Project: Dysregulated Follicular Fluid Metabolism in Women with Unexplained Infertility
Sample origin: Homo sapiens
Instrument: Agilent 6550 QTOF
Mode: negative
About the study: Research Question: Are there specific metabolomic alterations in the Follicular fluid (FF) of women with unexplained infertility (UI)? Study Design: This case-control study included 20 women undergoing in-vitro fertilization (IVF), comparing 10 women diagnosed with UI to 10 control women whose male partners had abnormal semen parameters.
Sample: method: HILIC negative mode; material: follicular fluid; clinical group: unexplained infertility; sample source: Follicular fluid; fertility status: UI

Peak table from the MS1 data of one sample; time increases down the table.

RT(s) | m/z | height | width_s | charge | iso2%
738 | 182.988 | 2.4e3 | 42 | - | -
738 | 190.995 | 2.3e3 | 45 | - | -
738 | 140.995 | 2.0e3 | 57 | - | -
738 | 316.998 | 1.8e3 | 52 | - | -
738 | 334.996 | 1.6e3 | 22 | - | -
738 | 336.996 | 1.5e3 | 38 | - | -
738 | 324.992 | 1.5e3 | 17 | - | -
738 | 349.004 | 1.5e3 | 27 | - | -
738 | 120.989 | 1.3e3 | 26 | - | -
738 | 329.000 | 1.1e3 | 38 | - | -
739 | 383.152 | 1.6e4 | 15 | 1 | 12
739 | 248.973 | 1.2e4 | 71 | 1 | -
739 | 134.894 | 1.0e4 | 72 | - | -
739 | 265.147 | 8.7e3 | 15 | - | -
739 | 127.039 | 6.8e3 | 15 | - | -
739 | 447.054 | 5.9e3 | 15 | 1 | -
739 | 170.987 | 5.0e3 | 21 | - | -
739 | 136.891 | 4.4e3 | 22 | - | -
739 | 152.996 | 4.2e3 | 29 | - | -
739 | 169.012 | 4.1e3 | 27 | - | -
739 | 233.008 | 3.5e3 | 26 | - | -
739 | 373.082 | 3.4e3 | 35 | - | -
739 | 214.995 | 3.2e3 | 39 | - | -
739 | 220.984 | 2.9e3 | 47 | - | -
739 | 199.000 | 2.7e3 | 48 | - | -
739 | 317.098 | 2.7e3 | 81 | - | -
739 | 345.087 | 2.4e3 | 41 | 1 | -
739 | 158.987 | 2.3e3 | 18 | - | -
739 | 110.958 | 2.2e3 | 16 | - | -
739 | 132.992 | 2.1e3 | 38 | - | -
739 | 333.059 | 2.0e3 | 19 | - | -
739 | 178.993 | 2.0e3 | 53 | - | -
739 | 215.056 | 2.0e3 | 14 | - | -
739 | 202.993 | 1.8e3 | 41 | - | -
739 | 125.023 | 1.8e3 | 90 | - | -
739 | 188.991 | 1.6e3 | 27 | - | -
739 | 206.992 | 1.6e3 | 29 | - | -
739 | 200.997 | 1.6e3 | 25 | - | -
739 | 367.003 | 1.5e3 | 20 | - | -
739 | 401.003 | 1.5e3 | 12 | - | -
739 | 162.019 | 1.5e3 | 113 | - | -
739 | 157.013 | 1.4e3 | 18 | - | -
739 | 218.991 | 1.3e3 | 21 | - | -
739 | 135.894 | 1.2e3 | 27 | - | -
739 | 381.007 | 1.2e3 | 10 | - | -
742 | 239.092 | 6.7e4 | 11 | 1 | -
742 | 343.994 | 3.2e4 | 11 | - | -
742 | 195.102 | 3.0e4 | 11 | 1 | -
742 | 212.001 | 2.3e4 | 11 | 1 | 4
742 | 111.008 | 2.2e4 | 12 | 1 | -
742 | 247.039 | 1.7e4 | 20 | - | -
742 | 369.154 | 1.4e4 | 11 | - | -
742 | 290.087 | 1.3e4 | 16 | 1 | -
742 | 311.221 | 1.2e4 | 10 | 1 | -
742 | 311.169 | 8.5e3 | 16 | 1 | -
742 | 249.037 | 7.7e3 | 12 | - | -
742 | 145.060 | 7.6e3 | 12 | - | -
742 | 325.184 | 7.3e3 | 16 | 1 | -
742 | 309.206 | 6.8e3 | 12 | - | -
742 | 530.300 | 4.8e3 | 23 | 1 | 40
742 | 267.071 | 4.6e3 | 13 | - | -
742 | 464.303 | 4.3e3 | 11 | - | -
742 | 273.108 | 4.1e3 | 10 | - | -
742 | 216.086 | 4.1e3 | 12 | - | -
742 | 215.032 | 4.0e3 | 13 | - | -
742 | 527.214 | 3.9e3 | 11 | - | -
742 | 459.151 | 3.9e3 | 12 | - | -
742 | 359.097 | 3.7e3 | 15 | - | -
742 | 415.197 | 3.3e3 | 10 | - | -
742 | 151.112 | 3.0e3 | 11 | - | -
742 | 453.316 | 2.8e3 | 15 | - | -
742 | 113.023 | 2.6e3 | 15 | - | -
742 | 297.154 | 2.5e3 | 16 | - | -
742 | 481.353 | 2.5e3 | 16 | - | -
742 | 537.414 | 2.1e3 | 10 | - | -
742 | 293.177 | 1.9e3 | 23 | - | -
742 | 146.987 | 1.9e3 | 23 | - | -
742 | 643.242 | 1.8e3 | 127 | - | -
742 | 114.055 | 1.7e3 | 11 | - | -
742 | 129.018 | 1.6e3 | 11 | - | -
742 | 115.920 | 1.5e3 | 40 | - | -
742 | 339.198 | 1.5e3 | 16 | - | -
742 | 619.290 | 1.5e3 | 16 | 1 | -
742 | 285.040 | 1.3e3 | 30 | - | -
742 | 128.037 | 1.3e3 | 12 | - | -
742 | 360.998 | 1.2e3 | 19 | - | -
742 | 377.005 | 1.2e3 | 24 | - | -
742 | 166.834 | 1.2e3 | 17 | - | -
749 | 556.317 | 1.3e3 | 21 | - | -
764 | 367.157 | 7.1e3 | 36 | - | -
771 | 368.161 | 1.7e3 | 32 | - | -
773 | 188.986 | 1.7e3 | 64 | - | -
791 | 369.169 | 2.0e3 | 24 | 1 | -
794 | 353.159 | 4.4e3 | 23 | - | -
813 | 558.332 | 1.2e3 | 59 | - | -
841 | 448.306 | 1.2e3 | 54 | - | -
861 | 247.039 | 1.4e3 | 20 | - | -
868 | 212.001 | 1.4e3 | 45 | - | -
868 | 297.153 | 1.3e3 | 202 | - | -
873 | 134.060 | 1.4e3 | 29 | - | -
878 | 178.050 | 8.4e3 | 31 | - | -
885 | 260.917 | 1.3e3 | 57 | - | -
909 | 200.951 | 1.1e3 | 56 | - | -
916 | 511.290 | 1.7e3 | 47 | - | -
922 | 166.018 | 1.2e3 | 19 | - | -
928 | 314.904 | 1.3e3 | 36 | - | -
953 | 276.932 | 1.8e3 | 89 | - | -
955 | 369.157 | 3.6e3 | 31 | - | -
955 | 176.011 | 1.2e3 | 42 | - | -
960 | 312.171 | 1.3e3 | 68 | - | -
961 | 136.890 | 3.1e3 | 105 | - | -
962 | 175.949 | 1.2e3 | 29 | - | -
965 | 156.941 | 4.6e3 | 65 | - | -
965 | 173.957 | 1.4e3 | 43 | - | -
965 | 186.975 | 1.2e3 | 76 | - | -
970 | 214.913 | 3.0e3 | 54 | 1 | 47
970 | 268.901 | 2.7e3 | 43 | - | -
970 | 325.184 | 2.5e3 | 85 | - | -
970 | 176.948 | 2.3e3 | 58 | - | -
970 | 194.905 | 1.9e3 | 68 | - | -
970 | 111.008 | 1.6e3 | 47 | - | -
970 | 116.927 | 1.5e3 | 58 | - | -
970 | 343.994 | 1.4e3 | 48 | - | -
970 | 290.905 | 1.3e3 | 41 | - | -
970 | 215.000 | 1.3e3 | 23 | - | -
971 | 286.911 | 5.6e3 | 44 | 1 | 83
971 | 292.890 | 5.3e3 | 40 | 1 | 44
971 | 233.923 | 4.2e3 | 48 | - | -
971 | 336.898 | 2.7e3 | 70 | 1 | -
971 | 155.946 | 1.8e3 | 56 | - | -
971 | 250.996 | 1.3e3 | 51 | - | -
972 | 234.919 | 1.9e4 | 50 | - | -
972 | 154.946 | 1.6e4 | 62 | - | -
972 | 208.934 | 1.5e4 | 47 | - | -
972 | 248.972 | 1.3e4 | 77 | - | -
972 | 172.957 | 1.2e4 | 58 | - | -
972 | 247.040 | 1.0e4 | 34 | 1 | 43
972 | 210.930 | 8.6e3 | 50 | - | -
972 | 236.916 | 4.2e3 | 50 | 1 | -
972 | 235.919 | 2.7e3 | 52 | - | -
972 | 209.933 | 1.6e3 | 47 | - | -
972 | 115.920 | 1.5e3 | 77 | - | -
972 | 151.015 | 1.4e3 | 38 | - | -
972 | 310.900 | 1.3e3 | 26 | - | -
972 | 192.991 | 1.3e3 | 12 | - | -
974 | 232.924 | 2.7e4 | 50 | - | -
974 | 311.167 | 4.0e3 | 92 | - | -
974 | 218.994 | 3.2e3 | 40 | - | -
974 | 135.894 | 1.4e3 | 62 | - | -
974 | 216.992 | 1.1e3 | 18 | - | -
978 | 245.092 | 1.7e4 | 50 | 1 | -
978 | 312.905 | 3.0e3 | 96 | 1 | -
978 | 203.082 | 1.9e3 | 50 | - | -
978 | 270.897 | 1.6e3 | 52 | - | -
978 | 338.894 | 1.4e3 | 49 | - | -
981 | 124.991 | 1.9e4 | 16 | 1 | 6
981 | 258.920 | 8.1e3 | 108 | 1 | 27
981 | 274.880 | 1.7e3 | 57 | - | -
981 | 116.995 | 1.2e3 | 57 | - | -
983 | 204.989 | 1.6e3 | 46 | - | -
983 | 212.927 | 1.5e3 | 32 | - | -
983 | 266.988 | 1.3e3 | 33 | - | -
986 | 182.936 | 2.1e3 | 19 | - | -
986 | 257.924 | 2.1e3 | 91 | - | -
986 | 314.903 | 1.8e3 | 70 | - | -
986 | 184.934 | 1.2e3 | 14 | - | -
988 | 254.988 | 1.3e3 | 46 | - | -
991 | 134.889 | 8.7e3 | 19 | - | -
991 | 330.919 | 1.8e3 | 86 | - | -
991 | 242.986 | 1.5e3 | 47 | - | -
991 | 192.990 | 1.2e3 | 15 | - | -
993 | 158.978 | 2.3e3 | 20 | - | -
993 | 197.957 | 1.4e3 | 51 | - | -
993 | 179.923 | 1.2e3 | 24 | - | -
995 | 128.891 | 5.2e4 | 24 | 1 | -
995 | 270.964 | 1.4e3 | 33 | - | -
996 | 130.889 | 5.9e4 | 24 | 1 | 38
996 | 198.953 | 5.2e3 | 40 | 1 | 25
996 | 155.911 | 4.3e3 | 29 | - | -
996 | 172.992 | 1.9e3 | 28 | - | -
996 | 230.902 | 1.3e3 | 19 | - | -
1000 | 174.955 | 2.2e4 | 27 | 1 | -
1000 | 157.907 | 3.3e3 | 29 | 1 | 27
1000 | 153.868 | 1.9e3 | 30 | - | -
1000 | 256.768 | 1.2e3 | 21 | - | -
1003 | 130.965 | 3.3e3 | 29 | - | -
1005 | 161.841 | 1.1e4 | 24 | - | -
1005 | 159.844 | 9.9e3 | 22 | - | -
1005 | 164.926 | 5.7e3 | 36 | - | -
1005 | 166.924 | 2.0e3 | 38 | - | -
1005 | 155.866 | 1.3e3 | 28 | - | -
1007 | 297.822 | 2.3e3 | 18 | - | -
1008 | 217.849 | 2.3e3 | 20 | - | -
1008 | 256.821 | 1.9e3 | 22 | - | -
1008 | 299.820 | 1.9e3 | 19 | - | -
1008 | 258.818 | 1.7e3 | 20 | - | -
1009 | 219.845 | 3.7e4 | 19 | 1 | 62
1009 | 259.815 | 7.8e3 | 19 | - | -
1009 | 223.839 | 4.4e3 | 22 | - | -
1009 | 373.902 | 1.8e3 | 19 | - | -
